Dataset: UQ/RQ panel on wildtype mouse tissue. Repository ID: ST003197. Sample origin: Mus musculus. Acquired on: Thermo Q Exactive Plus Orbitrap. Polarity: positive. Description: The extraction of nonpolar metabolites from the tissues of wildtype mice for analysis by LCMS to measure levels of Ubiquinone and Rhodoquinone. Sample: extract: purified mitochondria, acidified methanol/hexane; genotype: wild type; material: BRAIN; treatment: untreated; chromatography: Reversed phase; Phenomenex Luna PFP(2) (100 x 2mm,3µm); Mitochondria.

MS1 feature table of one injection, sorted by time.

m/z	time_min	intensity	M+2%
844.481	1.46	4.3e4	-
876.540	1.46	5.9e4	-
857.579	1.46	4.9e4	-
772.574	1.46	8.6e4	-
768.785	1.46	3.7e4	-
907.598	1.46	4.0e4	-
861.525	1.47	4.2e4	-
880.514	1.47	5.0e4	-
831.557	1.47	5.0e4	-
866.462	1.47	3.9e4	-
907.617	1.48	5.9e4	-
854.565	1.48	4.3e4	-
876.554	1.49	6.8e4	-
822.518	1.49	5.7e4	-
928.582	1.49	4.9e4	-
903.572	1.49	4.0e4	-
907.596	1.49	5.5e4	-
898.726	1.50	4.1e4	-
820.605	1.51	8.4e4	-
706.546	1.51	5.3e4	-
880.496	1.51	5.3e4	-
903.587	1.51	3.7e4	-
857.578	1.51	5.5e4	-
831.577	1.51	4.9e4	-
841.560	1.51	6.6e4	-
752.840	1.51	6.3e4	-
928.605	1.51	6.1e4	-
828.534	1.51	5.3e4	-
857.604	1.51	5.2e4	-
911.559	1.51	7.6e4	-
817.543	1.52	4.4e4	-
748.534	1.53	1.3e5	-
822.520	1.53	4.9e4	-
768.785	1.53	3.7e4	-
820.596	1.53	8.2e4	-
805.571	1.53	4.7e4	-
874.491	1.53	4.3e4	-
929.585	1.53	3.7e4	-
818.590	1.54	6.5e4	-
882.513	1.54	4.3e4	-
813.680	1.54	1.9e5	-
854.582	1.54	5.1e4	-
928.582	1.55	4.5e4	-
738.553	1.55	3.8e4	-
907.620	1.56	5.7e4	-
805.564	1.56	4.0e4	-
820.602	1.56	8.2e4	-
828.525	1.57	4.1e4	-
857.603	1.57	6.5e4	-
813.693	1.57	1.7e5	-
822.511	1.57	5.5e4	-
828.547	1.57	5.0e4	-
854.565	1.58	3.8e4	-
821.593	1.58	3.7e4	-
805.572	1.59	4.3e4	-
866.463	1.59	3.7e4	-
822.510	1.60	5.8e4	-
868.492	1.60	4.9e4	-
831.558	1.61	4.3e4	-
828.537	1.61	4.2e4	-
820.595	1.61	8.0e4	-
844.513	1.62	4.2e4	-
613.550	1.62	5.6e4	-
868.477	1.63	5.3e4	-
880.507	1.63	5.1e4	-
617.181	1.63	7.1e4	-
833.584	1.63	4.4e4	-
876.565	1.64	7.4e4	-
616.175	1.64	1.8e5	-
776.854	1.64	4.7e4	-
874.473	1.64	4.3e4	-
854.567	1.64	4.0e4	-
823.519	1.65	4.0e4	-
861.524	1.65	4.3e4	-
741.537	1.65	4.7e4	-
629.385	1.65	4.6e4	-
907.595	1.65	4.6e4	-
877.546	1.65	3.7e4	-
741.528	1.66	5.3e4	-
828.533	1.66	4.5e4	-
817.542	1.66	4.2e4	-
805.570	1.66	4.3e4	-
928.606	1.67	5.4e4	-
880.504	1.67	5.3e4	-
821.587	1.67	4.1e4	-
868.484	1.67	5.0e4	-
861.522	1.68	4.1e4	-
820.581	1.68	8.9e4	-
828.551	1.68	5.7e4	-
862.524	1.68	4.2e4	-
907.624	1.68	4.9e4	-
890.589	1.68	3.7e4	-
822.523	1.69	6.5e4	-
868.474	1.69	6.0e4	-
928.583	1.69	3.9e4	-
886.557	1.69	9.1e4	-
844.537	1.69	6.8e4	-
860.511	1.69	1.0e5	-
748.535	1.70	1.3e5	-
832.582	1.70	7.7e4	-
